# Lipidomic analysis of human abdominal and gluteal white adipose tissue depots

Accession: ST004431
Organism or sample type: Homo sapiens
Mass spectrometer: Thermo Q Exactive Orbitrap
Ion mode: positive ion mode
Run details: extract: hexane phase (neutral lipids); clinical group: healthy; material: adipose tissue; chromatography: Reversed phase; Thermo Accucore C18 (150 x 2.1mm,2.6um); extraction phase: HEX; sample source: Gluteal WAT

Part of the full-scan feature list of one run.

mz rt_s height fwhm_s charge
390.3226 1535 1.2e5 125 -
469.3936 1535 1.1e5 19 -
512.4170 1538 3.8e5 596 -
906.8880 1538 2.7e5 11 -
725.6142 1538 1.2e5 19 -
275.2012 1538 1.1e5 38 -
912.8086 1538 1.0e5 35 -
879.7436 1540 1.4e6 397 -
854.7310 1540 5.6e5 397 -
851.7133 1540 4.4e5 395 -
895.7157 1540 2.1e5 435 -
626.8460 1540 1.5e5 131 -
918.8879 1546 4.9e5 16 -
923.8428 1546 3.9e5 14 -
750.7951 1546 1.2e5 74 -
298.2464 1546 1.2e5 30 -
1042.9766 1548 1.2e6 19 1
1047.9319 1548 4.3e5 19 1
1023.8744 1548 2.5e5 11 1
974.9109 1548 1.8e5 16 1
764.6780 1548 1.4e5 402 -
951.8739 1551 1.5e6 22 1
424.2038 1551 1.0e5 25 -
287.2224 1554 1.1e5 36 -
377.3272 1557 1.0e5 41 -
920.9029 1562 1.8e6 17 1
981.8847 1562 1.7e6 17 1
925.8580 1562 1.2e6 17 1
957.8278 1562 2.5e5 19 1
997.8591 1562 2.1e5 11 -
684.8047 1562 1.0e5 60 -
490.3762 1562 1.0e5 30 -
825.6965 1568 3.0e5 374 -
665.4625 1568 9.2e4 25 -
1037.8900 1570 5.6e5 16 1
1044.9851 1570 3.6e5 16 -
470.8134 1570 9.6e4 11 -
582.5109 1570 9.3e4 25 -
300.2177 1573 1.0e5 41 -
429.8444 1576 9.4e4 16 -
279.1807 1576 9.0e4 19 -
950.9130 1579 4.4e5 41 1
894.8882 1579 2.4e5 14 1
869.7005 1579 1.5e5 115 -
442.3709 1579 1.2e5 415 -
439.8729 1579 9.3e4 22 -
899.8423 1581 1.9e5 14 -
826.7004 1581 1.9e5 323 -
955.8684 1581 1.9e5 36 1
430.2440 1581 1.4e5 107 -
684.5788 1581 9.4e4 36 -
1011.8743 1584 5.1e5 16 1
369.8886 1590 2.2e5 504 -
513.4204 1590 1.1e5 308 -
1030.9764 1592 6.5e5 16 1
1035.9313 1592 2.6e5 14 1
424.2039 1592 9.0e4 16 -
801.6963 1595 1.1e5 16 -
974.9502 1598 8.2e5 14 1
979.9052 1598 5.5e5 14 1
536.1670 1598 1.9e5 428 -
686.4408 1598 9.7e4 16 -
1125.0921 1601 1.4e5 25 -
655.3373 1601 1.0e5 24 -
452.2350 1601 9.1e4 25 -
964.9290 1603 1.4e6 22 1
969.8848 1603 5.9e5 19 1
1004.9605 1606 1.2e6 14 1
855.8316 1606 9.1e5 16 1
1009.9160 1606 4.6e5 14 1
948.9340 1609 8.4e5 11 1
953.8891 1609 4.6e5 14 1
1151.1073 1609 2.3e5 11 1
759.2243 1609 1.9e5 554 -
337.2356 1609 9.7e4 22 -
1049.9473 1612 7.9e5 11 1
663.4552 1612 7.8e5 604 -
284.2954 1612 4.2e5 570 -
610.1857 1612 3.6e5 564 -
1071.0076 1612 3.5e5 14 1
698.2566 1612 3.5e5 517 1
686.2033 1612 1.8e5 512 -
760.2222 1612 1.5e5 458 -
299.2223 1612 1.1e5 409 -
333.3006 1612 1.1e5 38 -
823.6825 1612 9.3e4 27 -
548.5053 1614 7.8e5 458 -
906.7638 1614 4.0e5 384 -
1126.0954 1614 1.2e5 22 -
699.5977 1614 9.7e4 89 -
358.2016 1617 1.0e5 19 -
978.9439 1620 2.3e5 30 1
637.3066 1620 2.2e5 509 -
871.7612 1620 1.1e5 121 -
619.3535 1620 9.4e4 46 -
853.7275 1622 1.0e6 411 -
1023.9315 1622 9.1e5 13 1
549.5091 1622 3.2e5 458 -
647.4605 1622 2.4e5 496 1
852.7156 1622 2.4e5 405 -
611.1864 1622 2.2e5 546 -
565.5683 1622 2.0e5 443 -
256.2640 1622 1.8e5 496 -
312.3267 1622 1.7e5 512 -
612.1842 1622 1.5e5 420 -
459.3033 1622 1.1e5 352 -
702.5382 1622 1.0e5 113 -
826.7785 1622 1.0e5 54 -
291.8721 1622 9.7e4 91 -
388.2552 1622 9.4e4 101 -
251.0473 1625 7.8e5 520 -
827.7115 1625 4.1e5 387 -
370.1292 1625 2.1e5 504 -
700.2559 1625 1.7e5 517 -
377.3271 1625 1.2e5 360 -
531.4096 1625 1.1e5 177 -
929.8373 1625 1.1e5 119 -
371.3165 1628 1.2e6 538 -
1059.0076 1628 3.8e5 11 1
257.1905 1628 1.7e5 474 -
684.2046 1630 3.6e5 546 -
1153.1231 1630 1.9e5 27 1
282.2798 1630 1.1e5 54 -
447.3479 1633 3.5e5 528 -
839.8358 1633 3.1e5 13 1
363.2536 1633 1.7e5 442 -
838.7858 1633 1.1e5 86 -
665.4622 1633 1.0e5 78 -
300.2177 1633 9.8e4 53 -
518.3706 1633 8.7e4 99 -
273.1855 1636 2.9e5 512 -
257.1001 1636 1.2e5 401 -
475.3109 1636 1.1e5 327 -
992.9604 1638 4.9e5 16 1
1032.9915 1638 2.9e5 16 1
997.9168 1638 1.8e5 16 -
337.2166 1638 9.5e4 21 -
925.8076 1638 9.0e4 16 -
263.1649 1638 8.8e4 24 -
486.3801 1638 8.8e4 27 -
1073.0235 1641 6.9e5 13 1
335.2216 1641 1.1e5 62 -
334.8375 1641 9.0e4 42 -
722.5946 1641 8.2e4 37 -
313.1440 1644 1.5e6 517 1
372.3204 1644 2.7e5 520 -
420.3199 1644 2.4e5 512 -
273.2624 1644 1.3e5 464 -
772.2753 1644 1.3e5 445 -
341.2329 1644 1.1e5 24 -
363.1724 1644 1.1e5 184 -
327.0787 1646 1.6e6 514 1
251.1859 1646 9.9e5 588 1
369.1258 1646 9.1e5 517 -
312.3630 1646 6.3e5 583 -
403.2336 1646 2.9e5 570 -
277.1289 1646 2.2e5 525 -
867.7429 1646 1.1e5 164 -
830.7308 1646 1.0e5 64 -
267.1590 1646 8.6e4 24 -
279.1597 1649 1.7e6 514 1
252.9978 1649 2.3e5 466 -
313.0978 1649 1.8e5 464 -
869.6995 1649 1.2e5 184 -
255.1961 1649 1.1e5 307 -
468.3908 1652 4.6e5 614 -
416.3550 1652 9.0e4 16 -
1047.0076 1654 5.7e5 13 1
1051.9623 1654 2.1e5 13 -
268.2124 1654 1.5e5 496 -
275.2011 1654 1.1e5 357 -
373.2958 1654 1.0e5 48 -
584.4746 1657 1.9e5 517 -
269.2481 1657 1.6e5 506 -
419.3165 1660 7.4e5 520 -
614.4836 1660 2.8e5 562 1
422.3273 1660 2.1e5 267 -
433.3324 1660 1.9e5 472 -
388.3431 1660 1.7e5 509 -
552.1983 1660 1.1e5 379 -
446.3485 1660 8.3e4 19 -
664.4588 1663 4.2e5 591 -
265.2168 1663 2.0e5 520 -
924.7517 1663 8.2e4 27 -
327.0088 1665 1.6e6 509 -
411.1730 1665 1.9e5 490 -
289.2744 1665 1.4e5 407 -
823.6829 1665 9.3e4 24 -
557.4463 1665 9.2e4 37 -
418.2445 1668 1.4e6 646 -
251.0007 1668 3.1e5 512 -
315.2537 1668 1.4e5 450 -
404.3016 1668 1.3e5 415 -
432.3329 1668 1.1e5 387 -
464.3593 1668 9.2e4 40 -
497.4256 1668 9.2e4 85 -
286.9589 1670 3.4e5 426 -
453.3264 1670 2.4e5 583 -
267.2325 1670 1.2e5 414 -
684.5787 1670 1.1e5 171 -
